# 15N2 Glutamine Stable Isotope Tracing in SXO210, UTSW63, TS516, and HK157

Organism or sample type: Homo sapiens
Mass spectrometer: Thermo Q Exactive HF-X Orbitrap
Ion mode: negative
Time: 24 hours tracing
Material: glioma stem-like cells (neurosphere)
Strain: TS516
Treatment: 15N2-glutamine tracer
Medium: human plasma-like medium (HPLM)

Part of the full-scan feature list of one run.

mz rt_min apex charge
750.545 1.11 2.0e5 -
301.166 1.11 2.0e5 -
291.163 1.11 2.0e5 -
768.555 1.11 1.9e5 -
279.163 1.11 1.9e5 -
309.153 1.11 1.9e5 -
740.524 1.11 1.9e5 -
305.215 1.11 1.9e5 -
810.529 1.11 1.8e5 -
341.985 1.11 1.8e5 -
815.564 1.11 1.7e5 -
295.137 1.11 1.7e5 -
298.247 1.11 1.7e5 -
309.280 1.11 1.6e5 -
209.094 1.11 1.5e5 -
288.998 1.11 1.5e5 -
183.012 1.11 1.5e5 -
256.159 1.11 1.4e5 -
170.971 1.11 1.4e5 -
70.817 1.11 1.3e5 -
764.524 1.11 1.3e5 -
300.891 1.11 1.3e5 -
138.002 1.11 1.3e5 -
145.050 1.11 1.2e5 -
365.342 1.11 1.0e5 -
672.497 1.11 1.0e5 -
776.581 1.11 9.8e4 -
337.184 1.11 9.3e4 -
784.513 1.11 9.0e4 -
185.998 1.11 8.5e4 -
77.591 1.11 7.3e4 -
77.636 1.11 5.7e4 -
786.529 1.12 6.2e5 1
236.096 1.12 4.8e5 -
760.514 1.12 4.6e5 1
883.534 1.12 4.2e5 -
269.212 1.12 4.0e5 -
276.111 1.12 3.8e5 -
835.535 1.12 3.6e5 1
833.519 1.12 3.2e5 1
251.201 1.12 3.2e5 -
248.973 1.12 2.5e5 -
860.538 1.12 2.4e5 -
96.960 1.12 2.3e5 -
160.015 1.12 2.1e5 -
509.288 1.12 2.1e5 -
307.264 1.12 2.0e5 -
307.195 1.12 1.8e5 -
813.549 1.12 1.6e5 -
187.097 1.12 1.5e5 -
913.581 1.12 1.4e5 -
293.984 1.12 1.3e5 -
351.221 1.12 1.3e5 -
698.513 1.12 1.3e5 -
758.498 1.12 1.2e5 -
239.129 1.12 9.2e4 -
255.159 1.14 8.5e5 1
255.310 1.14 7.8e5 1
220.083 1.14 4.9e5 -
297.243 1.14 4.7e5 -
283.178 1.14 4.3e5 -
283.354 1.14 4.0e5 1
165.041 1.14 2.5e5 -
748.529 1.14 2.0e5 1
688.492 1.14 1.5e5 -
842.591 1.14 1.2e5 -
773.534 1.14 9.8e4 -
281.160 1.14 8.9e4 -
337.205 1.14 7.8e4 -
243.196 1.14 7.0e4 -
257.176 1.16 6.9e5 -
165.013 1.16 2.1e5 -
715.512 1.16 1.3e5 -
101.058 1.16 9.8e4 -
127.003 1.16 9.6e4 -
224.854 1.16 9.6e4 -
142.051 1.16 7.9e4 -
135.985 1.16 6.5e4 -
276.070 1.18 6.5e5 1
94.936 1.18 4.4e5 -
251.141 1.18 3.8e5 -
299.201 1.18 2.8e5 -
884.538 1.18 1.9e5 -
237.080 1.18 1.7e5 -
239.096 1.18 1.6e5 -
838.561 1.18 1.6e5 -
463.265 1.18 1.5e5 -
255.212 1.18 1.4e5 -
276.613 1.18 1.3e5 -
317.250 1.18 1.2e5 -
283.276 1.18 1.1e5 -
747.518 1.18 9.8e4 -
283.239 1.18 9.0e4 -
295.227 1.18 8.5e4 -
204.088 1.18 8.3e4 -
87.047 1.18 7.0e4 -
101.042 1.18 6.6e4 -
149.009 1.18 6.5e4 -
176.994 1.18 6.2e4 -
107.956 1.20 3.2e5 -
